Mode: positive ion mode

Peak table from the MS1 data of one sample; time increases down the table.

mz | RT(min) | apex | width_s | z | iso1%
477.404 | 14.50 | 3.9e1 | 5 | - | -
426.396 | 14.51 | 5.7e1 | 27 | - | -
441.390 | 14.51 | 4.6e1 | 3 | - | -
566.540 | 14.51 | 4.3e1 | 8 | - | -
562.504 | 14.51 | 4.3e1 | 2 | - | -
380.320 | 14.51 | 4.1e1 | 8 | - | -
622.612 | 14.51 | 3.8e1 | 4 | - | -
462.389 | 14.52 | 5.4e1 | 6 | - | -
474.388 | 14.52 | 4.2e1 | 11 | - | -
440.401 | 14.53 | 8.1e1 | 6 | - | -
490.421 | 14.53 | 6.8e1 | 19 | - | -
488.407 | 14.53 | 5.4e1 | 9 | - | -
366.311 | 14.53 | 4.6e1 | 5 | - | -
522.478 | 14.53 | 4.3e1 | 8 | - | -
523.475 | 14.53 | 3.7e1 | 6 | - | -
702.518 | 14.54 | 7.9e1 | 7 | 1 | 45
530.450 | 14.54 | 4.5e1 | 2 | - | -
453.406 | 14.54 | 4.5e1 | 3 | - | -
532.460 | 14.54 | 4.2e1 | 14 | - | -
659.487 | 14.54 | 4.0e1 | 9 | 1 | 60
379.295 | 14.54 | 3.7e1 | 25 | - | -
746.538 | 14.55 | 5.2e1 | 3 | - | -
574.504 | 14.55 | 4.2e1 | 13 | - | -
628.472 | 14.55 | 4.1e1 | 5 | - | -
496.396 | 14.55 | 5.2e1 | 5 | - | -
474.394 | 14.55 | 4.3e1 | 10 | - | -
468.360 | 14.55 | 3.7e1 | 3 | - | -
256.259 | 14.56 | 7.3e1 | 7 | - | -
540.433 | 14.56 | 5.4e1 | 11 | - | -
522.484 | 14.56 | 5.2e1 | 3 | - | -
556.424 | 14.56 | 4.0e1 | 3 | - | -
408.353 | 14.57 | 6.1e1 | 9 | - | -
481.442 | 14.57 | 4.3e1 | 19 | - | -
145.955 | 14.57 | 3.9e1 | 12 | - | -
703.512 | 14.57 | 3.8e1 | 4 | - | -
367.180 | 14.57 | 3.6e1 | 7 | - | -
552.519 | 14.58 | 3.6e1 | 3 | - | -
520.461 | 14.59 | 5.5e1 | 7 | - | -
438.389 | 14.60 | 1.1e2 | 3 | - | -
465.399 | 14.60 | 5.6e1 | 7 | - | -
524.493 | 14.60 | 5.3e1 | 8 | - | -
548.492 | 14.60 | 4.6e1 | 7 | - | -
468.370 | 14.60 | 4.5e1 | 4 | - | -
574.511 | 14.60 | 4.5e1 | 4 | - | -
528.404 | 14.60 | 1.0e2 | 9 | - | -
223.986 | 14.60 | 9.6e1 | 70 | - | -
512.397 | 14.60 | 6.9e1 | 10 | - | -
538.515 | 14.60 | 5.5e1 | 6 | - | -
578.542 | 14.60 | 5.5e1 | 6 | - | -
556.437 | 14.60 | 5.4e1 | 4 | - | -
486.384 | 14.60 | 3.6e1 | 8 | - | -
534.480 | 14.61 | 5.1e1 | 6 | - | -
505.438 | 14.61 | 4.2e1 | 12 | - | -
448.374 | 14.61 | 3.8e1 | 8 | - | -
490.428 | 14.63 | 8.6e1 | 5 | - | -
532.465 | 14.63 | 5.3e1 | 7 | - | -
746.534 | 14.63 | 5.0e1 | 9 | - | -
500.405 | 14.63 | 4.1e1 | 8 | - | -
454.415 | 14.64 | 1.1e2 | 6 | - | -
469.438 | 14.64 | 4.2e1 | 7 | - | -
482.418 | 14.65 | 1.3e2 | 5 | - | -
141.985 | 14.65 | 7.6e1 | 6 | - | -
550.509 | 14.65 | 7.0e1 | 9 | 1 | 48
590.544 | 14.65 | 5.0e1 | 13 | - | -
423.338 | 14.65 | 4.9e1 | 13 | - | -
571.448 | 14.65 | 4.2e1 | 7 | - | -
440.345 | 14.65 | 8.0e1 | 2 | - | -
158.967 | 14.65 | 4.1e1 | 3 | - | -
245.876 | 14.65 | 3.8e1 | 7 | - | -
637.280 | 14.66 | 7.9e1 | 6 | - | -
440.410 | 14.66 | 7.8e1 | 4 | - | -
408.352 | 14.66 | 5.9e1 | 11 | - | -
527.423 | 14.66 | 4.9e1 | 20 | - | -
439.391 | 14.66 | 4.1e1 | 8 | - | -
144.983 | 14.66 | 3.7e1 | 22 | - | -
528.401 | 14.67 | 9.9e1 | 8 | - | -
510.485 | 14.67 | 5.0e1 | 3 | - | -
540.423 | 14.67 | 4.8e1 | 4 | - | -
616.444 | 14.67 | 3.9e1 | 4 | - | -
565.514 | 14.67 | 3.6e1 | 7 | - | -
584.465 | 14.68 | 6.2e1 | 4 | - | -
524.500 | 14.69 | 6.0e1 | 4 | - | -
510.475 | 14.69 | 5.9e1 | 3 | - | -
474.389 | 14.69 | 3.7e1 | 4 | - | -
638.280 | 14.69 | 3.6e1 | 6 | - | -
448.381 | 14.69 | 3.5e1 | 3 | - | -
256.259 | 14.70 | 7.2e1 | 8 | - | -
485.369 | 14.70 | 4.1e1 | 7 | - | -
451.385 | 14.70 | 3.9e1 | 3 | - | -
519.456 | 14.70 | 3.9e1 | 11 | - | -
582.570 | 14.70 | 3.5e1 | 8 | - | -
637.286 | 14.71 | 8.2e1 | 6 | - | -
470.451 | 14.71 | 4.9e1 | 8 | 1 | 49
463.389 | 14.71 | 3.8e1 | 12 | - | -
620.583 | 14.71 | 3.7e1 | 5 | - | -
464.410 | 14.71 | 1.0e2 | 54 | - | -
522.479 | 14.71 | 6.9e1 | 9 | - | -
580.553 | 14.71 | 5.1e1 | 3 | - | -
335.272 | 14.71 | 4.5e1 | 27 | - | -
604.567 | 14.71 | 3.9e1 | 8 | - | -
